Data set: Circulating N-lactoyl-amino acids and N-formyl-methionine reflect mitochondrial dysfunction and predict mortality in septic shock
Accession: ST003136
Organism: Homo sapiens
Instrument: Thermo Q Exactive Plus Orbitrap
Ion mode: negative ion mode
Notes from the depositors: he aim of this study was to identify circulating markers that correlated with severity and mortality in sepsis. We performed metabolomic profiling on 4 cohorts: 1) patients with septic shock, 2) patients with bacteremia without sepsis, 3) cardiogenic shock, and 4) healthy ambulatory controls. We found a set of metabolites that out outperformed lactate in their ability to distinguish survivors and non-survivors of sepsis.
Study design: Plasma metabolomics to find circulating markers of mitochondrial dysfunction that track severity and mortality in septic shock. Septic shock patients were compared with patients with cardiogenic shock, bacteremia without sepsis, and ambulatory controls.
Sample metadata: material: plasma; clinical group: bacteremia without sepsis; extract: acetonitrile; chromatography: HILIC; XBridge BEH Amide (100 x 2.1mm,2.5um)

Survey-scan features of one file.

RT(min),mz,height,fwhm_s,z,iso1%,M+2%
2.82,100.012,6.6e4,21,-,-,-
2.82,144.967,6.6e4,27,-,-,-
2.82,345.094,6.5e4,12,-,-,-
2.82,340.054,5.4e4,12,-,-,-
2.82,90.048,5.1e4,14,-,-,-
2.82,574.278,4.9e4,11,-,-,-
2.82,251.077,4.9e4,11,-,-,-
2.82,229.002,4.8e4,19,-,-,-
2.82,448.631,4.4e4,10,-,-,-
2.82,104.026,3.8e4,24,-,-,-
2.82,117.063,3.2e4,16,-,-,-
2.84,511.302,7.4e5,21,1,30,7
2.84,249.061,2.5e5,11,-,-,-
2.84,252.071,9.5e4,12,-,-,-
2.84,436.136,8.2e4,7,-,-,-
2.84,920.605,8.0e4,21,-,-,-
2.84,533.284,8.0e4,22,-,-,-
2.84,163.061,7.3e4,12,-,-,-
2.84,117.098,6.2e4,21,-,-,-
2.84,207.051,6.1e4,12,-,-,-
2.84,349.242,5.9e4,17,-,-,-
2.84,279.108,5.6e4,8,-,-,-
2.84,552.318,4.5e4,18,-,-,-
2.84,546.284,3.2e4,22,-,-,-
2.86,169.012,3.6e5,28,1,7,-
2.86,340.103,1.0e5,8,-,-,-
2.86,227.053,7.8e4,16,-,-,-
2.86,348.103,5.7e4,16,-,-,-
2.86,191.108,5.1e4,29,-,-,-
2.86,120.057,4.3e4,28,-,-,-
2.86,241.217,4.0e4,28,-,-,-
2.86,255.082,3.8e4,7,-,-,-
2.86,297.171,3.4e4,15,-,-,-
2.88,558.304,2.5e5,22,1,32,-
2.88,172.022,1.3e5,28,-,-,-
2.88,649.347,1.3e5,18,-,-,-
2.88,106.041,9.9e4,30,-,-,-
2.88,277.976,7.9e4,18,-,-,-
2.88,758.415,6.7e4,8,1,53,-
2.88,155.071,5.6e4,23,-,-,-
